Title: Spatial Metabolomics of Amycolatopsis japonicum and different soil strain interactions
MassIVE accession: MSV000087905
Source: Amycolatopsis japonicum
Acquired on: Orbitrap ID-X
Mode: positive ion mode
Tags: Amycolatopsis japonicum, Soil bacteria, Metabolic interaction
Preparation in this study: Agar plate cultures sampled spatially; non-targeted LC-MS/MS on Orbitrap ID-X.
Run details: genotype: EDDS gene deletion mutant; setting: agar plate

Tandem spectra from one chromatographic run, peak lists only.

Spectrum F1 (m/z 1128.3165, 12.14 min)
mz: 282.280, 566.571, 310.312, 299.062, 565.569, 355.071, 356.071, 221.085, 149.045, 239.095, 225.043, 299.307, 327.337, 359.029, 357.068, 281.296, 311.314, 300.063, 309.327, 281.052, 283.283, 360.030, 429.090, 431.088, 430.090, 222.086, 361.026, 286.011, 285.010, 301.061, 167.055, 282.051, 240.094, 415.038, 344.976, 358.067
rel_int: 999, 984, 871, 838, 827, 762, 580, 577, 560, 526, 498, 495, 464, 445, 412, 407, 395, 365, 357, 350, 306, 296, 291, 284, 282, 267, 230, 215, 201, 183, 181, 181, 175, 170, 159, 146

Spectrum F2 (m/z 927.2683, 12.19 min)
mz: 355.070, 356.071, 357.069, 299.063, 285.010, 359.029, 360.029, 361.027, 300.064, 358.068, 286.012, 431.088, 430.090, 301.061, 149.045, 223.064, 287.008, 429.090, 372.104, 371.102, 432.090, 268.978, 362.027, 587.549, 342.018, 281.052, 167.055, 282.052, 373.103, 269.980, 283.051, 225.042, 341.015, 270.977, 224.064, 374.103
rel_int: 999, 967, 858, 500, 486, 469, 414, 378, 370, 331, 308, 303, 291, 259, 244, 237, 237, 236, 233, 217, 196, 186, 183, 178, 167, 163, 163, 162, 146, 129, 123, 120, 120, 112, 105, 101

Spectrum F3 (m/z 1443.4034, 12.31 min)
mz: 355.069, 359.028, 285.010, 299.062, 429.088, 356.070, 268.978, 281.051, 341.018, 149.044, 360.029, 371.100, 430.089, 225.043, 221.084, 300.062, 286.010, 239.094, 342.019, 223.064, 445.120, 167.055, 372.101, 415.036, 344.973, 227.022, 303.022, 282.052, 324.987, 373.079, 503.108, 342.998, 269.980, 283.032
rel_int: 999, 635, 503, 483, 374, 321, 244, 230, 211, 207, 202, 190, 162, 134, 119, 110, 101, 93, 84, 77, 69, 68, 68, 65, 64, 60, 59, 54, 53, 45, 44, 42, 41, 41

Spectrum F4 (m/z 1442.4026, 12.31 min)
mz: 355.069, 359.028, 299.062, 285.010, 429.088, 281.051, 371.100, 341.017, 149.044, 268.978, 225.043, 221.084, 415.038, 344.976, 324.987, 223.063, 445.118, 167.055, 239.095, 303.020, 227.021, 373.080, 266.998, 283.031
rel_int: 999, 582, 488, 472, 339, 230, 215, 211, 192, 161, 123, 122, 100, 82, 80, 73, 71, 68, 67, 61, 60, 58, 44, 42

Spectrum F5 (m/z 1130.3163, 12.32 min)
mz: 355.071, 299.063, 221.085, 149.045, 359.029, 239.096, 429.090, 225.044, 356.071, 285.011, 357.069, 281.052, 430.091, 341.018, 300.063, 431.087, 301.060, 926.626, 344.978, 360.029, 167.054, 295.103, 418.994, 222.085, 361.026, 415.038, 282.052, 326.976, 346.973, 240.096, 283.052, 901.284, 324.990, 416.032, 950.650, 420.993
rel_int: 999, 766, 638, 548, 520, 497, 460, 408, 354, 294, 280, 274, 249, 243, 226, 215, 210, 195, 189, 188, 165, 150, 150, 137, 129, 121, 117, 98, 95, 94, 88, 86, 85, 81, 77, 75

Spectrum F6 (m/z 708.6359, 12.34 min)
mz: 495.275, 89.061, 551.339, 607.402, 133.088, 439.212, 663.466, 327.207, 117.093, 177.115, 383.149, 87.045, 85.102, 221.141, 195.125, 283.179
rel_int: 999, 728, 616, 524, 457, 375, 350, 194, 127, 122, 99, 59, 48, 42, 42, 41

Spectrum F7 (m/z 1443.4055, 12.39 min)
mz: 355.069, 359.028, 299.062, 285.010, 356.070, 429.088, 281.051, 357.067, 149.044, 341.018, 360.028, 371.100, 268.978, 225.043, 286.011, 430.089, 361.026, 300.063, 221.084, 431.087, 239.094, 287.007, 167.055, 301.060, 223.063, 372.102, 282.051, 342.018, 269.978, 445.121, 344.977, 227.022, 324.985, 373.090, 415.034
rel_int: 999, 606, 532, 500, 340, 304, 241, 222, 217, 199, 194, 192, 184, 173, 135, 132, 129, 127, 97, 92, 87, 85, 79, 76, 67, 66, 64, 61, 60, 59, 59, 59, 55, 55, 52

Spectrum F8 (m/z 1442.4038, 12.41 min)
mz: 355.070, 359.028, 285.010, 299.062, 429.089, 281.051, 341.018, 268.978, 149.045, 371.100, 225.043, 344.975, 221.084, 223.064, 239.095, 415.037, 445.120, 167.055, 283.031, 324.986, 342.997, 373.082
rel_int: 999, 635, 480, 451, 368, 230, 202, 193, 185, 173, 169, 104, 97, 82, 80, 72, 67, 56, 56, 55, 51, 43

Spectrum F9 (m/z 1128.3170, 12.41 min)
mz: 355.070, 299.063, 221.085, 359.029, 149.045, 239.096, 429.090, 281.052, 225.044, 356.071, 430.091, 285.010, 300.064, 360.029, 341.019, 344.977, 167.055, 222.086, 415.037, 295.105, 282.052, 240.095, 504.110, 227.022, 419.000, 416.037, 268.981, 342.019, 226.044, 419.993, 1049.890, 286.010, 364.990, 459.090, 373.085, 342.998
rel_int: 999, 714, 599, 534, 521, 460, 433, 381, 347, 333, 303, 275, 260, 257, 211, 153, 149, 130, 129, 126, 109, 109, 95, 93, 90, 89, 79, 72, 70, 70, 68, 64, 64, 63, 62, 59

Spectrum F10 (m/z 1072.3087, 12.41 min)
mz: 355.070, 359.028, 285.010, 299.062, 429.088, 371.101, 341.019, 149.044, 281.053, 268.980, 225.043, 223.064, 221.084, 445.121, 239.096, 415.033
rel_int: 999, 538, 438, 414, 309, 234, 216, 172, 159, 157, 101, 94, 69, 67, 56, 41

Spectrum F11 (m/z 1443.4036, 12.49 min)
mz: 355.070, 359.028, 285.010, 299.062, 356.070, 357.068, 149.044, 429.089, 360.029, 300.063, 286.010, 281.052, 361.026, 341.018, 268.978, 371.101, 221.085, 430.091, 225.043, 301.060, 431.086, 287.007, 282.052, 372.102, 167.055, 342.019, 358.068, 239.095, 373.094, 324.987, 344.978, 227.022, 223.064, 226.044, 343.018, 267.000
rel_int: 999, 594, 546, 526, 505, 403, 324, 291, 278, 236, 234, 228, 209, 193, 190, 186, 175, 172, 168, 133, 124, 122, 106, 104, 93, 92, 83, 82, 82, 77, 75, 74, 68, 66, 59, 55

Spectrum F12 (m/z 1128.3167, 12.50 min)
mz: 355.070, 299.063, 221.085, 429.090, 239.096, 359.029, 225.043, 149.045, 356.071, 285.011, 281.052, 300.063, 430.091, 360.030, 167.055, 341.018, 415.038, 222.086, 295.103, 282.052, 226.045, 227.022, 418.997, 268.979, 344.977, 286.011, 240.096, 503.105, 342.019, 345.979, 355.118, 150.045, 324.989, 416.044, 419.997, 504.108
rel_int: 999, 809, 627, 549, 541, 541, 536, 505, 472, 350, 341, 330, 284, 267, 224, 217, 206, 141, 135, 130, 129, 126, 123, 104, 102, 100, 93, 80, 78, 65, 64, 62, 62, 54, 52, 51

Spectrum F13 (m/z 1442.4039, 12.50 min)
mz: 355.069, 359.028, 285.010, 299.062, 429.088, 281.051, 341.017, 371.100, 149.045, 268.978, 225.043, 221.084, 415.035, 445.119, 239.095, 167.055, 223.063, 344.976, 324.986, 227.022, 342.996, 283.031
rel_int: 999, 533, 433, 411, 322, 255, 213, 195, 185, 161, 120, 83, 80, 73, 73, 69, 67, 64, 63, 61, 48, 47

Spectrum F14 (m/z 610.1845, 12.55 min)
mz: 355.070, 285.010, 221.085, 299.062, 239.095, 149.045, 91.057, 281.052, 268.979, 418.995, 415.037, 167.056, 344.977, 400.985
rel_int: 999, 285, 263, 237, 196, 152, 128, 122, 102, 74, 60, 58, 50, 45

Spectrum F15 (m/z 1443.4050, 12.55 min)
mz: 355.070, 359.028, 285.010, 299.062, 356.070, 429.089, 149.044, 281.051, 341.018, 357.068, 360.029, 371.101, 225.043, 268.978, 430.090, 300.063, 286.010, 361.026, 239.095, 221.085, 431.087, 167.055, 223.064, 372.101, 301.060, 445.121, 282.053, 324.986, 342.018, 287.008, 415.036, 344.978, 227.022, 303.021, 373.091, 283.030
rel_int: 999, 585, 562, 536, 328, 320, 298, 241, 239, 237, 227, 216, 204, 184, 171, 157, 140, 139, 128, 113, 105, 92, 80, 78, 71, 70, 67, 67, 66, 65, 64, 63, 59, 58, 55, 49

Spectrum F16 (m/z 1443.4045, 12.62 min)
mz: 355.070, 359.028, 285.010, 299.062, 356.070, 429.089, 149.044, 281.052, 360.029, 357.068, 268.978, 371.101, 341.018, 225.043, 430.090, 361.026, 286.011, 221.084, 431.088, 300.062, 239.095, 301.060, 342.018, 415.037, 167.055, 324.987, 223.064, 287.008, 372.101, 344.978, 227.022, 282.052, 445.120, 303.020, 373.091
rel_int: 999, 565, 547, 502, 343, 329, 263, 252, 237, 215, 203, 192, 190, 162, 137, 129, 129, 128, 101, 96, 96, 77, 73, 72, 72, 72, 71, 71, 66, 62, 62, 62, 59, 53, 49

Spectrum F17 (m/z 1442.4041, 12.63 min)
mz: 355.070, 359.028, 285.010, 299.062, 429.089, 371.101, 281.051, 341.018, 149.045, 268.978, 225.043, 221.084, 239.095, 445.120, 415.037, 324.986, 344.976, 223.064, 167.055, 342.997, 227.022, 283.030
rel_int: 999, 581, 464, 460, 344, 221, 216, 205, 203, 152, 136, 98, 80, 73, 72, 70, 69, 64, 54, 52, 51, 46

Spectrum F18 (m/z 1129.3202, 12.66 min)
mz: 355.070, 299.063, 221.085, 149.045, 239.096, 359.029, 225.043, 429.090, 356.071, 281.052, 285.010, 357.068, 430.090, 360.029, 301.060, 300.063, 341.018, 167.055, 361.027, 240.096, 344.976, 431.087, 222.086, 227.023, 415.039, 282.053, 268.980, 223.082, 295.105, 418.998, 416.037, 419.997, 226.044, 342.019, 287.009, 286.014
rel_int: 999, 831, 825, 728, 659, 651, 621, 536, 440, 437, 380, 374, 283, 261, 260, 249, 248, 239, 215, 189, 188, 182, 175, 166, 165, 161, 134, 120, 118, 115, 114, 101, 97, 94, 91, 89

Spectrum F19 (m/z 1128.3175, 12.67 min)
mz: 355.069, 299.062, 359.028, 429.089, 221.084, 239.095, 149.044, 281.051, 225.043, 285.010, 341.018, 415.038, 167.055, 344.976, 227.022, 418.994, 295.103, 268.978, 324.987, 503.108, 400.984, 283.031, 373.081, 355.020, 369.122, 342.998
rel_int: 999, 732, 631, 625, 600, 478, 447, 358, 341, 276, 212, 207, 158, 144, 142, 139, 119, 85, 79, 68, 65, 63, 58, 54, 52, 40

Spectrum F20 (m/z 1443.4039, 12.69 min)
mz: 355.070, 359.028, 299.062, 285.010, 356.070, 429.089, 281.051, 149.045, 341.018, 371.100, 360.028, 225.043, 268.978, 430.090, 300.063, 286.011, 221.084, 342.018, 344.976, 239.095, 223.064, 372.101, 167.055, 303.020, 415.036, 445.120, 282.052, 324.987, 227.022, 283.031, 373.079, 503.108, 446.121
rel_int: 999, 590, 496, 493, 363, 327, 239, 227, 208, 201, 175, 160, 160, 144, 115, 107, 100, 80, 80, 79, 77, 76, 66, 61, 60, 58, 57, 51, 49, 47, 44, 41, 40

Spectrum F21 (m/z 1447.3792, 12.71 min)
mz: 355.070, 357.068, 285.011, 356.071, 299.062, 359.028, 361.027, 360.030, 149.045, 301.061, 286.010, 287.008, 431.089, 225.043, 358.068, 341.019, 430.090, 429.089, 281.051, 300.063, 362.026, 268.979, 160.810, 371.102, 372.103, 343.015, 282.051, 432.085, 221.085, 373.097, 239.094, 270.976, 342.020, 269.979, 324.987, 302.061
rel_int: 999, 819, 762, 729, 661, 630, 472, 464, 429, 422, 404, 386, 329, 321, 301, 292, 279, 275, 265, 264, 229, 216, 208, 196, 187, 171, 158, 148, 138, 135, 126, 125, 120, 118, 117, 116

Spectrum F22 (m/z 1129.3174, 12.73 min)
mz: 355.070, 299.062, 221.085, 359.028, 239.095, 149.045, 356.070, 429.088, 225.043, 281.052, 430.090, 285.010, 360.029, 300.063, 341.017, 167.056, 227.022, 415.038, 240.095, 222.086, 344.976, 418.996, 282.053, 295.102, 226.043, 286.011, 342.018, 268.978, 416.038, 345.977, 283.032, 324.986, 503.109, 419.994, 504.108, 150.046
rel_int: 999, 791, 670, 605, 525, 521, 476, 465, 402, 349, 341, 303, 242, 238, 184, 180, 168, 163, 149, 142, 125, 120, 104, 102, 94, 93, 92, 82, 80, 75, 66, 64, 59, 58, 53, 51

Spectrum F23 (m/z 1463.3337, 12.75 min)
mz: 1463.320, 221.085, 149.045, 761.365, 284.745, 306.777, 132.149
rel_int: 999, 130, 118, 77, 70, 60, 48

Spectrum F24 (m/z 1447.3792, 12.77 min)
mz: 355.070, 357.068, 356.070, 359.028, 299.062, 285.010, 360.030, 361.026, 149.045, 287.008, 431.088, 286.010, 358.069, 430.091, 300.063, 268.979, 281.052, 301.060, 429.088, 225.043, 362.026, 371.102, 341.019, 282.051, 343.015, 160.811, 372.104, 269.980, 239.094, 167.055, 342.019, 221.084, 160.827, 270.976, 373.101, 432.089
rel_int: 999, 667, 575, 560, 525, 461, 359, 351, 349, 324, 264, 251, 245, 243, 242, 238, 230, 218, 211, 184, 169, 168, 161, 138, 135, 134, 134, 121, 121, 117, 115, 114, 96, 95, 95, 92

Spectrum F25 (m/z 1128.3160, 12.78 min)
mz: 355.069, 299.062, 359.028, 429.089, 221.084, 239.095, 225.043, 149.044, 281.051, 285.009, 344.975, 415.036, 167.055, 341.018, 227.022, 418.996, 295.104, 268.978, 503.106, 283.031, 369.121, 400.985, 324.986, 373.080
rel_int: 999, 713, 579, 559, 550, 401, 369, 360, 256, 238, 165, 157, 149, 144, 127, 119, 93, 85, 70, 66, 64, 54, 49, 46

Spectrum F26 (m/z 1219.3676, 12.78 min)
mz: 355.070, 359.029, 285.011, 299.063, 356.070, 429.088, 357.069, 371.101, 149.045, 281.053, 268.979, 360.030, 225.043, 341.019, 361.029, 300.064, 431.085, 286.010, 223.064, 415.039, 301.061, 430.090, 372.101, 373.091, 221.084, 445.121, 282.052, 269.979, 342.017, 344.975, 167.056, 1190.490, 1007.178, 287.008, 479.136, 684.851
rel_int: 999, 589, 499, 413, 333, 283, 280, 277, 217, 203, 191, 177, 151, 143, 135, 117, 115, 110, 104, 101, 100, 93, 81, 78, 74, 74, 72, 69, 68, 68, 68, 67, 63, 61, 61, 61

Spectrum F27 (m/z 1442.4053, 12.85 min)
mz: 355.070, 359.028, 299.062, 285.010, 429.088, 341.018, 371.100, 281.052, 149.045, 268.978, 225.043, 221.085, 223.064, 239.095, 344.976, 324.987, 415.036, 167.056, 445.119, 283.031, 227.022, 342.997
rel_int: 999, 567, 449, 421, 338, 207, 206, 202, 179, 162, 126, 100, 77, 71, 70, 68, 63, 62, 61, 44, 43, 42

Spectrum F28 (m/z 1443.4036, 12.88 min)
mz: 355.070, 285.010, 359.028, 299.062, 356.070, 429.089, 149.045, 281.051, 371.101, 357.068, 341.018, 360.028, 268.978, 225.043, 221.084, 300.063, 361.026, 286.010, 430.089, 324.987, 239.095, 431.087, 372.101, 287.008, 301.060, 223.064, 167.055, 445.120, 342.018, 344.977, 282.053, 373.090, 415.036, 269.978, 227.022, 303.020
rel_int: 999, 550, 544, 534, 357, 311, 254, 238, 207, 204, 198, 196, 188, 178, 138, 135, 130, 129, 122, 86, 83, 83, 81, 74, 71, 71, 70, 70, 66, 63, 61, 58, 56, 54, 51, 48

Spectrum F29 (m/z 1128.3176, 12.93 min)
mz: 355.069, 299.062, 359.028, 221.084, 429.088, 239.095, 149.045, 225.043, 281.051, 285.009, 341.018, 415.036, 344.975, 167.055, 227.022, 418.994, 295.103, 503.107, 369.122, 268.978, 342.997, 400.983, 324.985
rel_int: 999, 708, 550, 541, 511, 424, 417, 385, 361, 274, 203, 176, 125, 119, 113, 102, 87, 76, 67, 64, 57, 55, 46

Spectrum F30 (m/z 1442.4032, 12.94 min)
mz: 355.069, 359.028, 285.010, 299.062, 429.088, 371.100, 341.018, 149.045, 281.051, 268.978, 225.043, 221.085, 445.119, 239.095, 344.975, 415.036, 324.986, 223.064, 167.055, 227.022, 373.080, 283.031, 503.107
rel_int: 999, 575, 493, 462, 362, 238, 219, 203, 201, 156, 138, 102, 87, 76, 75, 73, 64, 58, 58, 51, 43, 43, 41

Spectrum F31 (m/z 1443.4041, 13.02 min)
mz: 355.070, 359.028, 285.010, 299.062, 356.070, 429.089, 149.044, 281.052, 357.068, 360.028, 371.101, 341.018, 268.978, 225.043, 430.089, 286.010, 361.026, 300.063, 221.084, 431.087, 239.095, 287.008, 223.063, 167.055, 415.037, 372.102, 445.121, 342.018, 282.051, 227.022, 324.987, 301.060, 373.090, 344.977, 269.978, 416.038
rel_int: 999, 587, 532, 496, 377, 334, 258, 237, 202, 198, 197, 195, 190, 170, 135, 128, 127, 125, 113, 98, 97, 88, 86, 79, 74, 73, 72, 68, 58, 56, 54, 54, 51, 49, 41, 40

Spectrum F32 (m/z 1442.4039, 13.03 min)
mz: 355.069, 359.028, 285.010, 299.062, 429.088, 281.051, 149.044, 341.018, 371.101, 225.043, 268.978, 415.036, 221.084, 239.095, 324.986, 445.120, 223.064, 344.976, 227.022, 167.055
rel_int: 999, 579, 456, 440, 316, 206, 195, 189, 189, 164, 155, 86, 81, 72, 63, 63, 59, 55, 51, 51

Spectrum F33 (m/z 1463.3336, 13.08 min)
mz: 1463.320, 221.084, 149.045, 239.096, 1130.894, 453.381, 427.825, 331.392, 551.145, 144.893
rel_int: 999, 101, 79, 74, 71, 68, 60, 58, 57, 51

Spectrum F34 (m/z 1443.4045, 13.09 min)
mz: 355.069, 359.028, 285.009, 299.062, 356.070, 429.088, 149.044, 357.067, 281.051, 360.028, 268.978, 371.100, 341.017, 225.042, 430.089, 286.010, 300.062, 361.026, 221.084, 239.094, 431.086, 372.101, 287.007, 167.055, 301.060, 415.036, 223.063, 282.052, 344.976, 445.120, 342.018, 373.090, 324.986, 227.021, 303.020, 343.009
rel_int: 999, 597, 525, 495, 349, 309, 240, 226, 215, 193, 192, 180, 175, 172, 139, 136, 133, 119, 108, 93, 90, 77, 76, 74, 72, 71, 67, 66, 63, 63, 62, 60, 57, 54, 49, 49

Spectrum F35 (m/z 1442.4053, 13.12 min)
mz: 355.069, 359.028, 285.010, 299.062, 429.088, 281.051, 371.100, 341.017, 149.045, 268.978, 225.043, 221.084, 415.036, 344.976, 445.119, 239.095, 167.055, 324.986, 223.063, 227.022, 283.031, 373.080
rel_int: 999, 568, 463, 399, 345, 218, 202, 194, 176, 169, 145, 94, 72, 70, 68, 68, 61, 57, 56, 48, 43, 42

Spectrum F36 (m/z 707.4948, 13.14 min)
mz: 707.503, 496.278, 552.342, 495.274, 608.406, 664.468, 440.214, 551.338, 439.211, 607.402, 383.148, 663.465, 384.151
rel_int: 999, 695, 433, 405, 380, 336, 228, 189, 176, 99, 64, 36, 35

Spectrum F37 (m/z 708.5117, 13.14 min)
mz: 495.278, 551.342, 607.406, 663.470, 439.214, 383.150, 495.190
rel_int: 999, 614, 516, 421, 358, 85, 50

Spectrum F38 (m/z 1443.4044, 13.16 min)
mz: 355.070, 359.028, 299.062, 285.010, 356.070, 429.089, 149.044, 357.068, 341.018, 360.029, 281.051, 371.101, 268.978, 225.043, 286.010, 300.063, 430.090, 221.084, 361.026, 239.095, 431.087, 167.055, 342.018, 223.063, 372.102, 282.052, 301.060, 324.987, 445.120, 415.038, 287.008, 344.977, 227.022, 283.031, 373.092, 303.020
rel_int: 999, 598, 535, 501, 379, 314, 265, 240, 236, 221, 216, 201, 184, 171, 148, 132, 132, 111, 107, 95, 89, 82, 78, 74, 74, 73, 70, 68, 66, 63, 61, 60, 55, 50, 50, 42

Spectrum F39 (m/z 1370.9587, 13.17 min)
mz: 663.453, 495.266, 551.328, 607.391, 439.203, 708.511, 383.140
rel_int: 999, 969, 691, 658, 260, 187, 59

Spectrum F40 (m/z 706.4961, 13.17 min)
mz: 495.274, 551.338, 607.402, 439.211, 663.465, 383.147
rel_int: 999, 569, 414, 376, 294, 87
